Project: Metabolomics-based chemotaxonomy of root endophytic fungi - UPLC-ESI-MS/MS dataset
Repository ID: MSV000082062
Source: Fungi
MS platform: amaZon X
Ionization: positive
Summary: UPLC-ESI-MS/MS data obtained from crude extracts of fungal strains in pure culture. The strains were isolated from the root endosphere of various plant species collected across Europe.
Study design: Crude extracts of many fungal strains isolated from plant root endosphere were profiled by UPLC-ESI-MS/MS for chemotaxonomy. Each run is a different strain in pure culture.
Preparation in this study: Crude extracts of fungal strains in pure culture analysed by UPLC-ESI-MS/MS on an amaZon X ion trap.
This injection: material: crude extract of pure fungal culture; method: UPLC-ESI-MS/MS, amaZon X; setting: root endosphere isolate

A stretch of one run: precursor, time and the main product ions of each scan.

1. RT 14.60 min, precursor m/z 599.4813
#M/Z Abund
210.087 23
261.143 14
287.099 21
301.772 15
313.185 27
323.053 12
329.243 22
331.096 12
349.208 10
371.186 100
372.202 27
404.961 25
449.197 22
457.366 11
467.236 30
493.168 14
511.210 40
537.112 15
543.390 14
555.227 100
556.256 31
582.455 28

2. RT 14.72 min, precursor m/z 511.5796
#M/Z Abund
189.057 24
255.069 24
256.176 17
283.181 24
285.244 15
309.210 17
327.209 53
361.161 18
386.254 22
405.145 19
423.187 47
450.111 37
465.295 30
467.171 100
467.391 18
468.143 33
475.245 20
485.116 13
492.347 24
493.335 31
494.393 31
502.177 22

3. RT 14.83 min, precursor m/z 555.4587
#M/Z Abund
179.084 7
257.231 5
283.209 4
298.311 100
299.182 16
300.265 9
371.262 6
377.210 4
405.199 8
422.991 6
450.360 6
467.226 8
478.866 7
493.201 7
503.241 13
511.196 39
522.959 5
525.278 6
536.632 9
537.294 11
538.178 6
539.403 5

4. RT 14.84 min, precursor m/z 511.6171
#M/Z Abund
197.138 24
240.147 17
241.126 16
255.112 100
257.081 18
283.224 57
290.991 15
317.107 31
327.131 18
357.147 15
379.081 16
385.181 25
417.334 15
437.423 17
449.102 25
457.329 19
467.246 80
468.194 24
479.425 18
492.329 15
495.029 15
495.332 27

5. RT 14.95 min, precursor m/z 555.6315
#M/Z Abund
298.303 14
299.304 9
300.294 5
327.173 5
361.149 6
423.190 9
449.196 19
451.147 10
463.241 7
491.178 10
493.233 17
511.235 44
512.199 15
513.116 5
536.088 13
536.433 24
537.173 8
538.445 10
539.427 7
550.679 100
551.622 47
552.494 6

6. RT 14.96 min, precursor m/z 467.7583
#M/Z Abund
171.041 27
185.079 17
229.132 27
239.128 43
278.147 23
283.117 43
321.710 26
339.111 28
341.173 29
399.152 29
407.249 17
420.244 22
423.194 69
434.276 19
435.272 19
447.373 62
448.362 100
449.380 74
450.355 16
451.463 29
463.241 17
465.217 20

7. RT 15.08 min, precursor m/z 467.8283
#M/Z Abund
180.991 18
227.173 19
239.099 30
271.147 19
273.100 27
300.178 19
309.043 19
311.052 54
326.097 30
327.153 41
335.259 22
364.227 20
387.282 20
405.206 22
419.819 22
421.274 40
423.146 100
424.120 28
445.334 22
449.428 30
450.408 47
451.413 32

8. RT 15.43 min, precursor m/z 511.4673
#M/Z Abund
274.210 17
282.775 14
283.136 62
327.104 39
361.111 18
389.227 25
405.062 27
405.221 14
413.131 39
441.335 17
449.294 24
450.185 14
464.980 24
467.193 100
468.216 24
469.117 15
493.175 16
493.536 17
494.116 14
494.741 15
495.316 30
502.710 14

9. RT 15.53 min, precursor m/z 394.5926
#M/Z Abund
134.103 100
135.051 9
136.076 3
252.145 3
267.188 5
268.145 28
269.152 4
282.151 12
308.118 3
309.123 4
322.182 23
323.213 39
324.230 7
334.995 3

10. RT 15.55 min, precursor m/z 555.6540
#M/Z Abund
259.061 8
268.178 8
269.210 9
299.303 10
317.085 13
319.085 7
327.256 22
371.112 18
371.935 7
379.209 6
405.186 8
423.085 7
447.334 6
467.209 8
493.340 12
494.438 10
509.151 9
511.218 100
512.335 12
513.189 10
517.397 8
537.207 8

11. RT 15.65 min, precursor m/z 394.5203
#M/Z Abund
134.108 61
135.080 5
199.128 9
211.143 8
213.061 7
227.113 4
235.112 4
251.169 7
252.124 4
265.160 4
267.193 23
268.169 100
269.144 35
270.175 7
282.124 5
283.198 5
309.144 4
322.222 20
323.247 26
335.218 15
336.271 9
375.263 8

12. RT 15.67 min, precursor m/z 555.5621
#M/Z Abund
199.025 9
214.975 9
230.991 14
266.116 11
297.128 10
299.320 9
318.065 7
371.176 14
375.217 12
413.400 15
424.135 14
435.334 16
436.366 13
449.240 20
493.270 8
494.223 21
511.244 100
512.136 15
519.616 12
537.217 18
539.470 13
553.222 14

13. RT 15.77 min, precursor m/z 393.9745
#M/Z Abund
134.086 93
135.126 8
171.054 5
199.046 8
211.081 10
227.139 6
249.026 5
251.138 11
253.142 6
267.147 15
268.135 100
269.121 31
282.106 5
283.191 7
309.190 7
322.241 35
323.230 45
335.222 11
336.182 7
337.289 7
375.221 7
377.236 6

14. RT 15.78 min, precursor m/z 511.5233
#M/Z Abund
256.911 27
282.903 35
283.082 30
284.195 42
318.209 36
327.122 74
361.106 33
403.429 26
423.099 42
438.741 57
449.139 29
456.399 28
465.360 26
467.172 100
468.229 33
481.117 28
489.178 33
492.327 35
494.164 57
495.156 61
495.337 28
509.265 39

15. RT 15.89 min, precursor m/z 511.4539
#M/Z Abund
160.991 16
233.084 11
243.115 12
244.303 11
255.084 15
256.177 22
283.065 26
283.991 15
284.217 10
305.175 25
325.178 12
327.144 37
355.181 10
361.273 21
377.242 10
450.241 12
465.228 11
467.190 100
468.259 29
492.929 21
493.214 12
495.296 10

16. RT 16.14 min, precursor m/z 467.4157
#M/Z Abund
133.119 25
177.042 41
201.116 20
239.130 35
266.303 19
283.082 47
325.193 19
335.056 24
337.106 17
354.991 52
361.217 35
419.251 30
421.230 34
423.150 100
424.152 25
443.929 15
445.276 20
447.275 39
449.138 18
450.232 34
451.200 46
465.146 32

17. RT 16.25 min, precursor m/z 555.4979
#M/Z Abund
215.103 7
257.085 4
273.077 7
301.163 4
327.150 12
361.084 5
371.157 3
376.272 6
380.209 4
421.129 9
449.210 5
461.385 22
462.312 6
467.432 5
468.193 7
511.181 30
519.335 100
520.303 32
520.499 10
535.446 3
537.169 8
539.148 4

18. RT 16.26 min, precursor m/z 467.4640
#M/Z Abund
175.036 26
238.963 30
243.212 15
283.020 39
291.073 17
293.223 23
312.960 22
327.140 28
337.075 37
339.124 20
361.054 31
367.397 41
380.680 19
405.300 26
411.241 41
421.194 29
421.845 26
423.195 100
445.270 15
447.180 16
451.230 46
465.149 62

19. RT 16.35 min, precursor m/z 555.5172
#M/Z Abund
302.963 23
317.201 23
327.211 15
345.163 23
361.162 37
371.099 25
415.149 22
421.209 24
423.139 18
449.229 39
450.197 33
461.337 21
467.136 30
486.256 19
509.272 16
511.187 100
512.121 19
519.427 99
520.326 88
521.403 19
537.214 16
539.447 26

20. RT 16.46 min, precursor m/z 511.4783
#M/Z Abund
199.115 33
229.053 16
237.116 15
256.226 23
283.158 55
327.220 19
335.053 33
361.047 32
363.178 15
379.151 21
405.183 30
408.241 19
423.147 32
424.127 45
449.119 47
467.123 100
467.313 64
468.163 40
492.284 17
494.359 15
495.181 28
509.237 17

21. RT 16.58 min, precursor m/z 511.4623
#M/Z Abund
261.136 26
262.147 20
265.053 26
283.115 82
284.067 23
287.079 18
317.064 17
327.107 21
361.194 28
379.162 18
384.334 15
388.334 33
405.258 40
423.230 54
438.740 19
449.113 25
452.397 16
467.108 58
467.346 100
468.270 38
476.210 21
495.262 30

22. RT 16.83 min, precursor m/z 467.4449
#M/Z Abund
163.094 25
175.102 27
189.929 32
239.082 100
283.076 66
317.293 32
318.209 27
331.047 51
335.070 42
337.116 38
355.012 43
377.355 27
379.134 73
405.208 52
421.379 55
422.341 55
423.184 91
425.264 29
448.340 25
449.193 46
451.089 47
451.345 30

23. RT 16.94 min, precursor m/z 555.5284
#M/Z Abund
217.081 5
238.991 6
243.178 6
287.116 7
303.022 6
317.071 6
327.069 18
343.303 6
379.117 8
405.263 11
423.160 8
438.178 7
449.235 8
466.303 10
467.236 28
469.491 5
493.243 13
495.337 6
511.188 100
512.341 15
526.303 9
537.258 10

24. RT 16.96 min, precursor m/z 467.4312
#M/Z Abund
198.979 14
239.097 50
256.147 15
257.115 17
269.084 12
283.141 44
284.211 17
353.053 17
354.949 28
361.133 23
367.374 12
379.275 11
405.172 27
421.241 22
423.184 100
425.054 14
445.211 25
449.258 29
451.327 36
452.491 12
457.147 14
465.171 21

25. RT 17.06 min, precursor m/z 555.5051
#M/Z Abund
167.022 6
287.147 10
301.053 14
303.015 17
339.272 7
347.055 9
349.055 7
379.300 8
387.209 8
405.156 10
424.226 8
425.492 9
449.183 9
467.122 26
477.335 14
493.194 14
505.365 7
509.460 6
511.242 100
512.149 8
525.228 7
537.027 8

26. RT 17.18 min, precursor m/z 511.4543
#M/Z Abund
179.088 6
184.197 8
256.320 12
283.140 21
327.103 27
362.171 16
379.258 12
386.115 10
405.176 8
423.202 10
425.116 9
463.406 8
464.147 7
465.255 7
467.258 100
468.255 28
476.062 8
491.491 7
493.209 8
494.521 7
497.366 10
509.155 13

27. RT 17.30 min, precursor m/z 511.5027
#M/Z Abund
151.084 15
227.084 15
231.063 22
283.121 66
287.084 14
327.059 13
327.211 14
355.199 17
361.100 38
362.085 18
367.114 16
399.334 12
400.310 11
405.214 32
449.181 27
459.054 11
467.136 100
468.177 32
476.022 11
492.129 20
495.201 26
509.341 21

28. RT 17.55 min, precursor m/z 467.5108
#M/Z Abund
213.022 18
223.022 20
239.147 60
283.064 46
311.050 25
335.132 30
354.022 42
354.994 26
356.044 21
385.324 26
399.272 19
405.134 34
421.239 57
423.185 100
424.150 29
425.087 18
425.419 34
440.397 18
447.337 18
449.243 27
451.369 40
465.516 21

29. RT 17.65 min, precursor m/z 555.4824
#M/Z Abund
197.990 7
300.334 13
327.181 13
332.147 9
371.094 7
377.115 9
379.178 7
405.237 9
406.204 8
423.200 12
428.334 11
449.120 19
467.187 13
468.236 21
493.153 20
509.175 10
511.182 100
512.284 17
537.199 18
538.504 19
550.069 8
553.275 14

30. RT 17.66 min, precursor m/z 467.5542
#M/Z Abund
161.022 12
168.979 16
232.991 13
239.133 32
283.092 29
283.227 14
290.180 20
311.027 31
317.182 22
328.227 15
337.251 32
339.139 23
350.133 26
354.992 26
376.303 12
385.194 22
405.176 13
406.203 14
412.147 18
423.203 100
444.787 22
451.272 32
